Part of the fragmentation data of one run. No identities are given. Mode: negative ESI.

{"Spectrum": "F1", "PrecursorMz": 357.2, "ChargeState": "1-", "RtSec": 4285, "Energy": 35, "peaks": [[339.2, 100], [341.4, 20], [323.3, 12], [313.3, 6], [311.1, 5], [322.1, 4], [321.2, 4], [269.4, 3], [297.0, 3], [215.1, 3]]}

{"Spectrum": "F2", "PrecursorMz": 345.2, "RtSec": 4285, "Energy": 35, "peaks": [[327.3, 100], [309.3, 22], [275.1, 20], [311.6, 10], [255.2, 8], [251.3, 8], [267.1, 7], [281.1, 5], [185.2, 5], [233.3, 5]]}

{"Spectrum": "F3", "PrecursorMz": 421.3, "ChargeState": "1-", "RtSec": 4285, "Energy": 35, "peaks": [[357.4, 100], [403.2, 81], [375.1, 53], [377.2, 53], [325.3, 36], [378.2, 26], [339.3, 24], [392.1, 22], [386.1, 19], [363.8, 17]]}

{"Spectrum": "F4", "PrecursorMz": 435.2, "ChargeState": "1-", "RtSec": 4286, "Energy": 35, "peaks": [[287.2, 100], [416.8, 97], [399.1, 85], [353.2, 83], [417.7, 72], [388.9, 65], [363.0, 59], [398.5, 57], [340.2, 37], [293.1, 37]]}

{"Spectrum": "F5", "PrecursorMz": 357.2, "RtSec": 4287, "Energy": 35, "peaks": [[339.2, 100], [341.3, 26], [323.4, 12], [340.1, 7], [313.2, 6], [285.1, 6], [257.2, 6], [295.2, 4], [299.4, 4], [321.4, 4]]}

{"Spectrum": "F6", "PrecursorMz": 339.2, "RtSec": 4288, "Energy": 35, "peaks": [[321.2, 100], [323.4, 15], [295.2, 13], [183.0, 11], [271.3, 4], [294.5, 3], [330.5, 3], [184.1, 3], [293.0, 3], [322.1, 3]]}

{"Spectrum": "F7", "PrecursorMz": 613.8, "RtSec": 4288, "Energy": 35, "peaks": [[546.2, 100], [567.2, 95], [595.2, 56], [468.2, 41], [569.2, 41], [577.8, 35], [596.1, 33], [555.3, 25], [229.2, 25], [563.2, 25]]}

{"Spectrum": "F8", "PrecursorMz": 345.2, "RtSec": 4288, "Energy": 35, "peaks": [[327.2, 100], [309.2, 23], [249.2, 7], [291.2, 5], [287.1, 5], [303.0, 4], [281.1, 4], [271.9, 4], [307.1, 4], [299.3, 4]]}

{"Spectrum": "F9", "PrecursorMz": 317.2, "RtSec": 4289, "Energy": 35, "peaks": [[299.3, 100], [273.2, 3], [301.3, 3]]}

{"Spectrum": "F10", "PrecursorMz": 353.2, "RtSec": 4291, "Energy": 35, "peaks": [[335.2, 100], [337.4, 21], [259.3, 10], [309.4, 5], [269.2, 5], [307.2, 5], [317.1, 4], [315.9, 3], [311.2, 3], [317.9, 2]]}

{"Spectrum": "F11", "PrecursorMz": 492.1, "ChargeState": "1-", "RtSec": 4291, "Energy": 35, "peaks": [[456.3, 100], [454.2, 52], [455.3, 25], [445.5, 15], [446.3, 7], [457.2, 4], [474.3, 4], [344.2, 3], [401.4, 3], [345.1, 3]]}

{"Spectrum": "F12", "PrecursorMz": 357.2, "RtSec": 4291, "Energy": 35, "peaks": [[339.3, 100], [341.3, 19], [323.3, 14], [313.2, 8], [321.2, 4], [285.0, 4], [315.3, 4], [299.3, 3], [310.9, 3], [340.3, 3]]}

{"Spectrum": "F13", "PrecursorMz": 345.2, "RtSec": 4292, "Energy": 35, "peaks": [[327.2, 100], [309.3, 21], [283.3, 16], [249.2, 12], [265.3, 9], [301.1, 5], [267.3, 5], [328.1, 4], [311.2, 4], [285.2, 4]]}

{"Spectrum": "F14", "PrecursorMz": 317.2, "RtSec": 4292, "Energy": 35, "peaks": [[299.3, 100], [272.9, 4], [301.3, 2]]}

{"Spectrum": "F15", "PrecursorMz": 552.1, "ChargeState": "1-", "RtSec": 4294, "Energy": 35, "peaks": [[456.3, 100], [221.8, 59], [516.0, 48], [514.3, 31], [219.9, 22], [455.3, 17], [533.4, 13], [507.8, 11], [509.1, 10], [454.2, 10]]}

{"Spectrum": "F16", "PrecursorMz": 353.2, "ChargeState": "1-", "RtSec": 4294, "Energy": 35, "peaks": [[335.2, 100], [337.1, 17], [309.3, 8], [336.0, 6], [259.2, 5], [319.5, 4], [317.2, 4], [316.0, 3], [255.0, 3], [185.1, 2]]}

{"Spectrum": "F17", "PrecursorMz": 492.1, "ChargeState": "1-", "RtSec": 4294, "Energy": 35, "peaks": [[456.2, 100], [454.2, 41], [445.3, 12], [455.1, 11], [446.2, 10], [473.5, 7], [457.3, 3], [424.4, 2], [420.4, 2]]}

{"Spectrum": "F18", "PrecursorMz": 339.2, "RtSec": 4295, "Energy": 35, "peaks": [[321.3, 100], [323.3, 15], [183.0, 12], [295.2, 8], [303.4, 5], [243.4, 4], [275.2, 4], [169.0, 3], [277.3, 3], [232.8, 3]]}

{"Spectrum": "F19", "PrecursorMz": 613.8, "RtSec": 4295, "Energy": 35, "peaks": [[578.0, 100], [568.2, 79], [402.1, 61], [493.7, 59], [567.2, 56], [425.5, 52], [518.1, 51], [596.6, 44], [528.2, 40], [473.1, 40]]}

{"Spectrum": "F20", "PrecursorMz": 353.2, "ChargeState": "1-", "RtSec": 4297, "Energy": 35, "peaks": [[335.3, 100], [317.2, 9], [337.4, 8], [257.3, 4], [309.3, 4], [259.4, 3], [307.1, 3], [241.3, 3], [295.5, 3], [168.8, 3]]}

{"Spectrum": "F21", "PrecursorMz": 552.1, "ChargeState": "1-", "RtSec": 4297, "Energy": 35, "peaks": [[456.3, 100], [221.8, 68], [516.1, 63], [514.2, 31], [203.8, 29], [455.4, 29], [219.9, 17], [454.2, 12], [220.9, 10], [479.1, 9]]}

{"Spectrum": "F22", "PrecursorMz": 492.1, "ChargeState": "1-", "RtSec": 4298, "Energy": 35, "peaks": [[456.1, 100], [454.3, 41], [445.5, 11], [446.3, 10], [457.1, 5], [447.1, 3], [473.6, 3], [468.8, 3], [472.9, 2], [471.3, 2]]}

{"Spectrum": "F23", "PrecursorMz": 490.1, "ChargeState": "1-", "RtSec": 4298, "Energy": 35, "peaks": [[454.2, 100], [472.0, 4], [455.2, 4], [446.3, 4], [473.0, 3]]}

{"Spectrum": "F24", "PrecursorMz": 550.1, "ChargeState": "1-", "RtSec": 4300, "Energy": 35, "peaks": [[454.3, 100], [219.8, 84], [514.2, 60], [201.8, 16], [532.1, 12], [504.2, 6], [453.2, 4], [450.4, 3], [266.2, 3], [274.2, 3]]}

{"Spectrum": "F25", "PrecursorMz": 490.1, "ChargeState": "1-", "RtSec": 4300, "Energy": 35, "peaks": [[454.2, 100], [445.9, 3], [472.1, 2], [447.0, 2]]}

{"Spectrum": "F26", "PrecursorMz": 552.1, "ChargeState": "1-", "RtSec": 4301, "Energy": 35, "peaks": [[456.3, 100], [221.8, 67], [516.3, 34], [534.1, 23], [514.3, 22], [515.7, 16], [219.7, 16], [455.5, 15], [203.9, 12], [506.1, 5]]}

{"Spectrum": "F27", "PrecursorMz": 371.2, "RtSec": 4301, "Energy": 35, "peaks": [[353.3, 100], [335.2, 9], [325.4, 8], [327.2, 7], [303.2, 2], [337.3, 2], [313.4, 2], [277.2, 2], [297.5, 2]]}

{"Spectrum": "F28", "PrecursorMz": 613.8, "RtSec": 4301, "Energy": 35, "peaks": [[595.9, 100], [596.6, 76], [431.2, 69], [556.0, 65], [561.7, 62], [537.8, 37], [566.9, 37], [576.3, 36], [434.0, 34], [598.3, 28]]}

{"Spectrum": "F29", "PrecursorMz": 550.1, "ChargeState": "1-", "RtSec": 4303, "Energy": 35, "peaks": [[454.3, 100], [219.9, 70], [514.3, 55], [201.8, 17], [513.7, 12], [492.4, 8], [460.1, 7], [531.7, 5], [505.4, 5], [491.5, 5]]}

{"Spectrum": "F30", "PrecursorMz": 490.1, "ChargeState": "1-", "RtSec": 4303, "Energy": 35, "peaks": [[454.2, 100], [452.2, 5], [455.2, 4], [472.1, 4], [445.8, 4], [472.9, 3], [201.0, 2], [446.7, 2], [443.2, 2]]}

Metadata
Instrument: LTQ-FT (Thermo Fisher Scientific)
This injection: blank injection
Study: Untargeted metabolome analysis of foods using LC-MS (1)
